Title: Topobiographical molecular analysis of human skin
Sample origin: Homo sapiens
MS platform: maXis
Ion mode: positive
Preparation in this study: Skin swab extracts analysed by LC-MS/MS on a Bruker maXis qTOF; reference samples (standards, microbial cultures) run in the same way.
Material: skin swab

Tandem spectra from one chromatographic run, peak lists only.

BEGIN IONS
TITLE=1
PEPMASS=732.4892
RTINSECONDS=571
698.4836 999
698.9873 779
699.4872 428
699.9916 188
700.4823 58
700.9945 58
712.9805 77
728.4688 139
728.9760 83
729.0699 64
729.5475 115
730.0411 68
730.5306 94
732.4832 299
END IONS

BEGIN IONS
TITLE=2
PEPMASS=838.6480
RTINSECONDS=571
115.1110 333
117.0901 229
173.1539 493
175.1296 278
231.1920 409
233.1735 243
347.2844 173
697.9868 506
698.4852 999
698.9025 180
698.9892 923
699.4803 916
740.9753 187
836.6343 298
END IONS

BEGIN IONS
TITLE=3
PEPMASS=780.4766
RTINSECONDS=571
173.1539 40
696.0042 108
696.5125 143
697.0173 39
697.5063 47
698.0123 31
698.4865 999
698.9875 691
699.4897 466
699.9904 156
777.4329 51
777.5326 37
777.9370 35
778.9371 33
END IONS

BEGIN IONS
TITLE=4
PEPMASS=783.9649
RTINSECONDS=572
698.4824 965
698.9870 999
699.0803 32
699.4874 417
699.9927 161
700.4871 129
706.4692 56
706.9792 38
741.4745 35
780.5876 37
781.0866 46
781.5847 37
782.4404 61
783.9675 62
END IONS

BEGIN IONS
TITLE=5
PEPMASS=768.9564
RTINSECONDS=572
117.0891 77
173.1554 141
328.2602 64
694.0275 84
696.5203 92
698.4841 999
698.9842 915
699.4880 423
699.9980 101
700.4869 101
727.4821 96
765.5692 111
766.4697 114
767.0456 96
END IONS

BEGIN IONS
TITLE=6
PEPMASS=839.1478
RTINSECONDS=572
115.1109 186
173.1523 135
174.1604 81
231.1953 222
233.1718 120
387.2702 100
696.5009 72
698.4874 354
698.9826 218
699.4949 104
699.9807 109
700.4894 70
837.6230 119
839.1366 999
END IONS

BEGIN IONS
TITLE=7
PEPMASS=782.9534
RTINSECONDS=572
283.2606 33
697.9792 31
698.4858 999
698.6384 25
698.9893 971
699.4885 493
699.9925 104
700.5029 52
700.9960 32
706.9680 29
709.4715 30
741.4824 32
780.5945 28
781.1000 40
END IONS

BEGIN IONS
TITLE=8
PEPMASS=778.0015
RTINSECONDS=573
173.1553 32
693.5296 98
694.0364 71
696.0112 164
696.5106 148
697.0129 98
697.5107 52
698.4863 999
698.9886 634
699.4904 379
699.9980 128
775.0534 97
775.5563 91
776.0606 74
END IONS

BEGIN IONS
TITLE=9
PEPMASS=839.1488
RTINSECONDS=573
115.0753 86
115.1123 188
117.0909 133
173.1516 199
174.1547 60
231.1939 141
233.1735 125
429.2773 75
696.5195 57
698.4906 187
698.9894 151
699.4761 116
837.6100 80
839.1372 999
END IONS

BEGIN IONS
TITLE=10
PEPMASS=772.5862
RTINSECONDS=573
157.1243 208
173.1500 282
693.5360 333
694.0355 310
694.5362 200
696.0002 306
698.4856 999
698.9888 999
699.4910 521
769.9564 259
770.0545 396
770.5479 357
771.0432 278
772.5785 466
END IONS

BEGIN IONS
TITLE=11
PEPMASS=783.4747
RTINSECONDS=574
173.1498 39
227.1974 53
698.4863 999
698.9866 815
699.4906 396
699.9871 186
700.4898 44
700.9893 41
706.9632 48
741.4761 36
779.9214 33
780.2401 35
781.1036 33
783.4734 82
END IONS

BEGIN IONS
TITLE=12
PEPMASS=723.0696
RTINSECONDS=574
117.0907 382
173.1522 945
231.1936 425
233.1751 553
289.2379 382
365.2931 446
698.4880 616
698.9875 351
714.0371 404
716.5161 361
720.5458 542
721.0220 340
721.3233 382
721.5652 999
END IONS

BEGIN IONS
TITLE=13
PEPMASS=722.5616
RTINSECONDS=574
99.0791 229
117.0911 999
173.1519 483
175.1297 330
233.1689 279
685.0220 381
685.5258 279
686.0190 305
698.4868 432
714.0420 686
714.5367 601
715.0485 381
719.2803 339
721.0307 313
END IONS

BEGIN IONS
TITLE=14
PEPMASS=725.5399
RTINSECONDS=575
115.1110 95
117.0912 90
173.1535 103
174.1561 76
233.1751 82
698.4850 86
698.9888 79
714.0361 73
722.0715 56
722.5504 960
723.0534 999
723.4420 61
723.5572 342
725.5308 584
END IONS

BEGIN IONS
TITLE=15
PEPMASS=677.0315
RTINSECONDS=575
115.1120 355
117.0908 257
173.1525 999
174.1533 312
175.1315 257
176.1325 133
231.1938 460
233.1740 428
289.2342 171
291.2159 270
292.2185 158
365.1329 261
407.2985 154
465.3388 184
END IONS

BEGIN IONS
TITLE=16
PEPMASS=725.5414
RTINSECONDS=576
115.1119 102
117.0908 40
173.1528 83
231.1926 22
269.7194 22
289.2405 22
698.4937 45
698.9858 26
714.0398 32
714.5391 37
715.0452 23
722.5536 999
723.0542 847
723.5552 356
END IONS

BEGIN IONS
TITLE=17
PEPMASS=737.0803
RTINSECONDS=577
117.0908 636
173.1517 495
227.1992 339
231.1937 272
233.1721 256
698.4892 512
699.0010 413
699.4966 528
733.0258 429
733.5204 652
734.0097 982
734.5245 570
735.0243 314
735.5012 999
END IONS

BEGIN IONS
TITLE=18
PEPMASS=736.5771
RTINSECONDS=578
115.1109 48
117.0909 49
173.1526 62
227.1989 44
231.1938 32
698.4961 49
698.9869 58
699.4886 60
733.0133 64
733.5154 212
734.0219 144
734.5163 166
735.0375 55
736.5663 999
END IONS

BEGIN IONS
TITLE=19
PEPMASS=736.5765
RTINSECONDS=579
115.1103 56
116.1146 27
117.0897 72
173.1525 100
234.1817 27
728.5558 38
733.0156 179
733.5203 270
733.8267 27
734.0200 280
734.2267 29
734.5211 66
735.0200 46
736.5671 999
END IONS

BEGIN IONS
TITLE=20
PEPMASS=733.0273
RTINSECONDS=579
115.1101 488
117.0900 348
173.1519 673
175.1320 213
233.1728 247
365.1485 213
698.4855 337
699.4888 353
728.0506 325
728.5233 196
729.0175 999
729.5078 965
730.0191 219
730.5107 325
END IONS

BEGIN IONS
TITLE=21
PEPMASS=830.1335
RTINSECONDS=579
115.1096 238
117.0911 177
173.1542 337
231.1953 279
233.1754 163
283.2608 134
291.2133 203
298.7389 241
327.7541 139
385.7903 119
740.9747 122
827.0883 131
828.5796 116
830.1219 999
END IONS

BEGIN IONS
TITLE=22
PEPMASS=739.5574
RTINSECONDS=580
115.1116 49
117.0906 62
173.1527 86
231.1950 23
714.5397 39
735.4949 46
735.9989 125
736.4970 99
736.5673 933
737.0026 55
737.0695 999
737.1802 30
737.5004 32
737.5708 586
END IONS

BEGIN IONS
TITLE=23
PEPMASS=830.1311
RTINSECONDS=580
115.1101 227
117.0886 145
173.1513 612
175.1339 124
231.1943 516
233.1727 323
270.2205 132
289.2383 134
327.7565 178
347.2816 121
560.4249 124
727.5128 124
826.6300 137
830.1243 999
END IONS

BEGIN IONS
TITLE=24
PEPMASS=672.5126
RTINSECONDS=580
115.1106 187
117.0881 262
173.1537 258
175.1314 179
231.1932 204
233.1714 121
283.2626 191
365.1304 146
417.2870 104
602.0894 104
665.7880 112
669.4687 208
669.9567 250
672.5093 999
END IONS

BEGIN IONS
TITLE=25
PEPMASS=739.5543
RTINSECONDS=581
115.1109 55
117.0902 43
173.1523 77
174.1560 19
728.0465 24
735.4976 47
735.9959 85
736.4954 88
736.5684 999
736.9951 47
737.0699 961
737.5023 29
737.5740 469
739.5467 305
END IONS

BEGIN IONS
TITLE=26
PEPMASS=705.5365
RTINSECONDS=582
115.1104 480
117.0903 471
159.1363 223
173.1517 999
174.1549 232
175.1320 347
231.1929 685
233.1707 323
289.2365 193
291.2148 395
349.2556 181
365.1330 245
702.9949 193
703.9893 178
END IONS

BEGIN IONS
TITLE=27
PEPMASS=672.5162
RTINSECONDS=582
117.0890 787
173.1509 960
231.1959 999
321.2418 519
336.7654 538
417.3027 519
626.9716 519
635.3478 500
635.4704 769
668.6373 557
668.8224 557
668.9458 519
669.4571 769
669.9714 749
END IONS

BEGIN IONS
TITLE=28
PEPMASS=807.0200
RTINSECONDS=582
173.1512 62
722.5496 123
723.0488 189
723.5586 74
725.0269 208
725.5294 433
726.0311 74
727.5052 999
728.0086 825
728.5106 351
729.0131 179
729.5130 90
804.0575 75
804.4892 60
END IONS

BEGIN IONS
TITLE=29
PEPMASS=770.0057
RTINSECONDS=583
173.1602 98
203.1063 72
727.5059 999
728.0095 658
728.5109 380
729.0126 119
729.5233 98
735.4866 83
736.0033 134
743.9678 77
744.4876 83
767.4611 80
767.5641 121
768.0671 80
END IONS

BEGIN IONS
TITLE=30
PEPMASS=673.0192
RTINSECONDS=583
115.1090 911
118.0982 438
173.1501 999
243.1701 403
267.1569 403
270.7140 456
271.1885 508
298.7365 631
299.2364 789
307.7461 456
327.7583 438
328.2643 403
669.9661 438
670.5162 789
END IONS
